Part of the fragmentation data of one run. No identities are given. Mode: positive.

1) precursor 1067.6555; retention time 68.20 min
787.3388=7
843.4028=40
899.4661=64
955.5293=100
1011.5912=23

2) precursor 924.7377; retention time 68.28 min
451.4917=31
493.6581=20
507.7328=12
599.6959=25
603.8170=21
605.6674=14
651.4575=23
665.6129=13
777.8450=20
823.9232=15
861.8783=22
865.7816=17
866.4606=14
868.8973=36
888.6765=16
889.8318=18
906.8772=100
907.9462=77

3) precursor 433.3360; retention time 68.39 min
127.1372=73
141.1095=83
148.9944=34
209.0480=6
274.3222=9
275.1809=99
279.1607=4
289.1392=100
293.2278=29
307.2165=39
319.0554=7
320.9821=63
322.8896=52
323.8438=4
377.1848=10
414.4151=6
415.4579=37
416.4171=18

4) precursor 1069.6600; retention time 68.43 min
788.3376=3
789.3445=4
843.4092=2
844.4057=19
845.4088=25
899.4692=4
900.4667=25
901.4716=55
955.5297=6
956.5306=33
957.5358=100
958.5308=4
1012.5956=6
1013.5978=28
1014.5969=2

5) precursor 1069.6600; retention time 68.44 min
956.8923=7
957.6777=19
1012.8641=21
1013.7217=100
1014.6108=5

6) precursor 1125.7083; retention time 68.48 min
311.3279=27
484.6745=10
505.4223=9
519.4541=10
637.6515=10
765.5969=9
873.8685=10
880.6359=9
939.2090=19
1013.8136=17
1057.6810=12
1067.7948=100
1069.0599=22
1069.8317=31
1072.4564=18
1094.0751=44
1108.1881=35
1108.8018=20

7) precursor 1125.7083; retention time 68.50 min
636.5132=30
639.5449=31
861.9161=41
920.4650=26
963.0033=32
970.8251=37
993.1732=35
1011.8115=70
1040.4758=27
1046.8490=27
1067.0558=33
1067.9451=63
1069.9868=86
1071.4005=26
1083.0651=28
1090.2642=31
1107.2159=83
1108.0322=100

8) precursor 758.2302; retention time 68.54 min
149.0465=54
167.0572=26
184.0753=18
221.0866=31
223.0659=4
225.0452=29
239.0974=27
281.0542=42
285.0130=12
299.0650=100
341.0214=25
344.9799=16
355.0735=41
359.0320=72
415.0412=49
429.0930=19
475.0082=7
503.1133=4

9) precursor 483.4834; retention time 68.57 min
95.0870=40
97.1021=89
109.1023=61
111.1172=47
140.9534=36
329.1760=100
343.1903=97
348.7259=38
382.1735=42

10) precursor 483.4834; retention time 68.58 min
178.0857=2
227.1536=4
255.2334=2
329.2172=4
343.2742=4
371.3993=2
399.4191=2
423.8732=2
427.4073=2
429.4734=2
441.5064=2
456.3156=2
465.4984=74
466.4362=35
475.1609=3
483.4854=100

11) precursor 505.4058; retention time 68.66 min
95.0867=80
97.1018=81
109.1019=100
110.0543=60
129.8987=54
142.1412=57
194.7821=65
202.1281=58
215.9164=74
222.1023=61
303.8819=57
365.0984=57
416.4350=65

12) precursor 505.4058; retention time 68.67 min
247.2491=7
327.2714=7
361.3959=9
369.3609=7
417.2639=10
427.7582=7
433.4637=12
445.4709=9
447.4855=7
448.3157=8
449.9684=9
453.5505=10
455.5417=33
456.6586=9
469.5383=9
474.4339=11
487.4203=100
488.3368=53

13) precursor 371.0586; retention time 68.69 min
161.0386=2
195.0135=20
203.0873=3
237.0987=3
241.2100=3
259.1910=5
268.8769=4
287.1316=2
294.9722=13
311.0614=8
312.8492=2
328.9868=100
329.6649=5
353.0727=19
355.1061=15

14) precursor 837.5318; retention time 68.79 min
183.9704=20
339.8859=16
423.7231=10
445.5454=42
463.4843=79
537.6295=12
563.5005=14
564.6610=16
565.6207=11
577.6240=10
643.3970=13
653.7235=15
777.7625=100
778.6250=50
802.3278=7
818.7645=16
819.7954=27
820.6603=14

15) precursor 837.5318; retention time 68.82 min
184.0392=21
339.9854=12
437.4761=10
438.4795=10
445.5220=41
537.6731=15
538.6481=12
563.6279=10
564.7186=15
565.8654=10
643.3979=17
652.7054=17
653.7238=13
777.6241=100
778.6913=61
818.7423=13
819.8068=22
820.6681=32

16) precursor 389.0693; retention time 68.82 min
95.0863=100
109.1025=91
115.0178=51
123.0236=57
123.1181=71
150.1813=63
160.0423=58
176.9056=55
193.2211=61
249.8006=47
310.8690=53
312.0908=63

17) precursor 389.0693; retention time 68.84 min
123.1570=3
135.1359=4
139.1178=3
179.0055=6
240.2100=3
252.1068=3
285.3463=7
304.8509=5
329.3089=8
331.3472=3
333.2613=8
343.3064=4
353.4054=6
360.3324=3
370.2745=13
371.1848=100
372.2857=25
379.4604=3

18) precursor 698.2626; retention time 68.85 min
149.0466=64
167.0574=29
207.0341=3
209.0121=3
221.0867=95
225.0454=100
227.0245=4
239.0975=82
281.0545=22
285.0122=3
295.1063=49
299.0652=60
311.2977=20
312.3015=14
313.1173=10
355.0738=14
359.0321=5
369.1266=20

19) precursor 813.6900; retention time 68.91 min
184.0258=100
185.0118=2
750.8032=2
755.5912=2
784.4163=2
794.9496=3
795.8519=30
796.8639=4

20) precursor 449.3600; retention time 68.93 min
99.0989=29
141.1561=84
142.1035=70
143.1241=22
148.9914=8
150.1157=5
263.2061=5
281.2036=5
289.1649=52
290.2123=97
291.2264=100
307.2721=9
308.2324=44
309.2667=49
407.3322=4
430.4866=12
431.4468=65
432.3636=11

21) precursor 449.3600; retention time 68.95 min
85.0647=35
99.0885=26
141.0671=60
142.0751=52
143.1585=12
149.0167=6
150.0387=7
255.2318=4
289.0574=43
290.1550=69
291.1797=100
307.2484=8
308.1753=32
309.2104=36
389.3853=4
393.3145=8
431.3193=71
432.3214=9

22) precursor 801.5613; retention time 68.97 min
183.9833=26
194.9778=4
203.0678=5
219.0775=100
549.0976=5
560.3074=4
607.6726=13
660.8473=5
727.6030=5
728.5287=13
741.8922=6
755.8020=5
758.6892=4
766.5455=4
773.1134=5
783.0153=23
783.8713=42
784.5712=37

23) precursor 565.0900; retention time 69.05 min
215.1021=2
271.2658=3
279.0871=2
281.2743=86
282.2372=22
299.2579=28
309.3067=100
310.2803=25
327.3400=37
335.2520=5
371.0380=20
453.2759=2
493.5299=3
509.2463=39
510.5083=4
528.5802=3
546.6409=12
547.7685=41

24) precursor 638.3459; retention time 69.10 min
283.2664=13
311.2976=16
337.0298=3
393.0901=8
394.0947=6
470.1262=2
525.1852=7
526.1884=28
581.2488=14
582.2518=100

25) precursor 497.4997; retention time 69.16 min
437.2546=3
441.3846=2
479.5452=100
480.4939=20

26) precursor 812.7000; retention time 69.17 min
184.0614=32
381.4525=5
553.6039=4
567.4087=5
627.8496=6
629.7377=4
632.7563=14
650.8897=5
665.7070=4
749.9336=7
753.7877=13
754.7014=5
755.6808=7
777.8303=5
783.5518=6
793.9285=8
794.7662=100
795.6990=9

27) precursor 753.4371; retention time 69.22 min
195.0671=2
339.9950=17
361.4447=33
379.3982=100
559.5760=2
695.5864=3
709.8204=2
723.4465=5
734.6937=9
735.6278=23
736.4257=26

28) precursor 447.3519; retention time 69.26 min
99.0804=19
141.0699=70
148.9549=8
167.0705=2
287.2852=3
289.0986=100
307.1578=35

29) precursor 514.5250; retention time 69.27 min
262.1414=7
311.3368=9
351.1737=9
379.8952=7
405.4664=7
406.6590=8
437.4373=10
441.4482=7
444.4113=7
456.3960=7
468.4723=8
469.3880=11
478.7916=19
479.7182=13
496.5091=60
497.4699=100
505.4892=16
506.1325=7

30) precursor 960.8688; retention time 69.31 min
309.3217=13
588.7376=2
604.9136=2
609.8149=2
676.6173=6
708.1570=4
740.7137=2
748.8339=2
754.4954=6
759.7125=3
765.3662=2
901.6378=2
905.0458=6
914.4397=4
925.8462=32
943.7693=100
944.7102=6

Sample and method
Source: Mus musculus
Instrument: LTQ Orbitrap Velos
Preparation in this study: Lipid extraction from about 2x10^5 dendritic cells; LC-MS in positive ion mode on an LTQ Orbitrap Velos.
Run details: treatment: mock inoculum; method: lipidomics, positive mode, LTQ Orbitrap Velos; material: dendritic cells; time: 8 h
Dataset: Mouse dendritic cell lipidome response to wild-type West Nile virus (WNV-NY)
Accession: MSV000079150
